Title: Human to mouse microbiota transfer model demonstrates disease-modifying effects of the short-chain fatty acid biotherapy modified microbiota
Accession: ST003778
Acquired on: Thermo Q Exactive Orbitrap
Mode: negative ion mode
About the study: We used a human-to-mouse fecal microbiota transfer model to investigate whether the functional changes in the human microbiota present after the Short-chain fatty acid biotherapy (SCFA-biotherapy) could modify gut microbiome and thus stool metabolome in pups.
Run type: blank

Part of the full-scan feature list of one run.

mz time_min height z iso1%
107.0361 0.30 1.8e5 - -
132.0565 0.30 1.3e5 - -
106.0409 1.05 1.4e6 1 5
107.0361 1.05 3.1e5 - -
136.0515 1.05 1.3e5 - -
90.9711 1.58 1.6e5 - -
90.9711 1.69 1.5e5 - -
106.0409 1.73 9.0e5 - -
107.0361 1.73 2.0e5 - -
90.9712 1.89 1.6e5 - -
106.0409 2.44 8.2e5 1 4
107.0361 2.44 1.7e5 - -
132.0565 2.44 1.6e5 - -
145.0515 2.44 1.5e5 - -
90.9712 2.45 1.6e5 - -
90.9712 2.66 1.7e5 - -
90.9712 3.31 1.6e5 - -
106.0409 3.37 7.7e5 1 4
107.0361 3.37 1.4e5 - -
132.0565 3.37 1.2e5 - -
106.0409 3.62 1.1e6 - -
107.0361 3.62 2.1e5 - -
132.0566 3.62 1.6e5 - -
145.0514 3.62 1.5e5 - -
132.0565 3.83 1.4e5 - -
106.0409 4.68 7.5e5 1 5
90.9712 4.97 1.5e5 - -
107.0361 5.05 1.5e5 - -
103.0399 5.13 6.8e5 - -
90.9712 6.29 1.6e5 - -
106.0409 6.31 6.4e5 - -
107.0361 6.31 1.3e5 - -
90.9712 6.80 1.8e5 - -
90.9712 6.88 2.0e5 - -
106.0409 7.26 3.5e5 - -
90.9712 7.28 2.3e5 - -
214.8324 7.38 1.3e5 - -
90.9712 7.42 2.4e5 - -
90.9711 7.49 2.3e5 - -
90.9712 7.58 2.6e5 - -
90.9712 7.69 2.7e5 - -
106.0409 7.81 5.6e5 - -
90.9711 7.81 2.9e5 - -
109.0405 7.81 1.4e5 - -
107.0361 7.81 1.2e5 - -
90.9712 8.01 2.9e5 - -
106.0409 8.17 2.2e5 - -
90.9712 8.28 3.4e5 - -
116.9284 8.28 1.3e5 - -
106.0409 8.41 2.3e5 - -
116.9283 8.54 2.4e5 - -
106.0409 8.87 2.1e5 - -
116.9284 9.06 1.8e5 - -
371.2181 9.20 1.1e6 - -
90.9712 9.28 4.1e5 - -
185.1055 9.30 3.2e5 - -
106.0409 9.30 1.2e5 - -
90.9712 9.36 4.0e5 - -
372.2216 9.37 2.3e5 - -
106.0409 9.66 1.7e5 - -
116.9284 9.71 6.0e5 - -
105.9358 9.71 1.8e5 - -
116.9284 9.78 5.2e5 - -
238.9128 9.94 1.3e5 - -
606.7791 10.49 1.2e5 - -
355.8724 10.63 1.5e5 - -
408.8542 10.67 1.7e5 - -
96.9696 10.78 2.9e5 - -
116.9284 10.98 5.7e5 - -
100.9882 11.07 1.4e5 - -
127.8971 11.51 1.9e5 - -
100.9728 11.61 1.6e5 - -
470.8360 11.62 1.4e5 - -
100.9964 11.67 1.4e5 - -
100.9779 11.71 1.3e5 - -
100.9880 11.84 2.3e5 - -
523.8185 11.90 1.7e5 - -
780.7462 11.90 1.3e5 - -
96.9879 11.93 2.0e5 - -
568.8238 11.98 1.2e5 - -
100.9782 12.14 1.4e5 - -
90.9712 12.15 6.8e5 - -
100.9783 12.23 1.6e5 - -
100.9746 12.24 1.5e5 - -
665.7772 12.26 3.2e5 1 18
568.8320 12.28 1.6e5 - -
579.8106 12.31 3.0e5 - -
526.8326 12.34 1.7e5 - -
90.9711 12.37 7.4e5 - -
401.8701 12.37 2.6e5 - -
100.9784 12.40 1.9e5 - -
718.7592 12.42 5.0e5 - -
621.8047 12.45 1.3e5 - -
123.9019 12.48 1.2e6 - -
431.8671 12.48 1.6e5 - -
168.9728 12.48 1.4e5 - -
125.8997 12.49 7.2e5 - -
96.9696 12.49 4.9e5 - -
348.8877 12.51 1.3e5 - -
1014.6679 12.53 2.4e5 - -
746.7476 12.53 1.3e5 - -
612.7953 12.54 1.2e6 - -
123.9707 12.54 1.4e5 - -
824.7236 12.57 9.6e5 - -
735.7487 12.57 1.3e5 - -
632.7926 12.59 2.9e5 - -
484.8496 12.60 5.2e5 - -
685.7751 12.60 2.9e5 - -
844.7231 12.60 2.0e5 - -
206.9496 12.62 5.4e6 - -
590.8096 12.62 1.7e5 - -
95.9800 12.62 1.5e5 - -
100.9723 12.63 2.1e5 - -
100.9958 12.63 1.8e5 - -
401.3688 12.63 1.7e5 - -
462.8697 12.63 1.4e5 - -
930.6876 12.65 5.6e5 - -
453.8492 12.65 1.7e5 - -
568.8325 12.65 1.5e5 - -
983.6671 12.65 1.4e5 - -
100.0014 12.65 1.2e5 - -
140.9779 12.66 4.1e6 - -
347.8852 12.66 1.7e6 - -
546.8221 12.66 4.1e5 - -
96.9880 12.66 4.0e5 - -
100.9854 12.68 2.1e7 - -
144.9752 12.68 9.7e6 1 2
166.9571 12.68 7.0e6 - -
312.9143 12.68 1.8e6 - -
250.9394 12.68 2.9e5 - -
908.7030 12.68 2.2e5 - -
1036.6503 12.70 2.2e5 - -
348.3870 12.70 1.9e5 - -
473.8575 12.70 1.4e5 - -
613.7982 12.71 1.4e5 - -
683.4373 12.71 1.3e5 - -
537.8291 12.71 1.2e5 - -
188.9390 12.73 1.2e7 1 3
122.9674 12.73 1.0e7 - -
294.9031 12.73 4.3e6 1 4
101.9888 12.73 3.1e5 - -
246.9421 12.73 1.9e5 - -
897.7030 12.73 1.7e5 - -
168.9613 12.73 1.2e5 - -
184.9676 12.74 9.3e6 - -
228.9314 12.74 8.6e6 1 3
162.9598 12.74 7.0e6 1 1
334.8957 12.74 4.2e6 - -
222.9146 12.74 9.2e5 - -
268.9240 12.74 9.1e5 - -
378.8867 12.74 4.1e5 - -
262.9068 12.74 3.8e5 - -
136.8627 12.74 1.9e5 - -
146.9794 12.74 1.7e5 - -
272.9213 12.76 1.1e6 1 6
791.7397 12.76 2.3e5 - -
368.3830 12.76 1.7e5 - -
286.9220 12.76 1.4e5 - -
788.7324 12.76 1.3e5 - -
180.9260 12.77 2.7e5 - -
100.9782 12.77 1.8e5 - -
877.7049 12.79 1.3e5 - -
440.8596 12.80 1.2e6 - -
100.9881 12.80 3.5e5 - -
440.8860 12.80 2.3e5 - -
335.8989 12.80 1.9e5 - -
802.7370 12.80 1.8e5 - -
789.3995 12.80 1.3e5 - -
400.8671 12.82 4.6e6 - -
367.8812 12.82 1.4e6 - -
124.0013 12.82 3.4e5 - -
185.9708 12.82 2.6e5 - -
825.7259 12.82 1.3e5 1 51
145.9834 12.84 6.3e5 - -
228.9554 12.84 3.6e5 - -
738.7570 12.84 2.5e5 - -
771.7408 12.84 2.0e5 - -
760.7469 12.84 1.7e5 - -
190.9546 12.84 1.2e5 - -
150.9622 12.84 1.2e5 - -
314.8996 12.85 2.1e5 - -
190.9434 12.85 1.8e5 - -
207.9531 12.85 1.5e5 - -
356.9038 12.87 3.3e5 - -
116.9283 12.87 2.8e5 - -
246.8975 12.87 1.5e5 - -
100.9966 12.88 2.2e5 - -
568.8266 12.88 1.5e5 - -
186.9720 12.90 1.9e5 - -
100.9742 12.90 1.7e5 - -
230.9357 12.90 1.7e5 - -
724.7625 12.90 1.2e5 - -
559.8131 12.91 3.2e5 - -
707.7642 12.93 1.6e5 - -
674.7825 12.93 1.4e5 - -
246.9296 12.96 4.4e5 - -
102.9897 12.99 2.3e5 - -
167.9605 12.99 2.1e5 - -
662.7685 12.99 1.8e5 - -
140.9656 13.01 7.6e5 - -
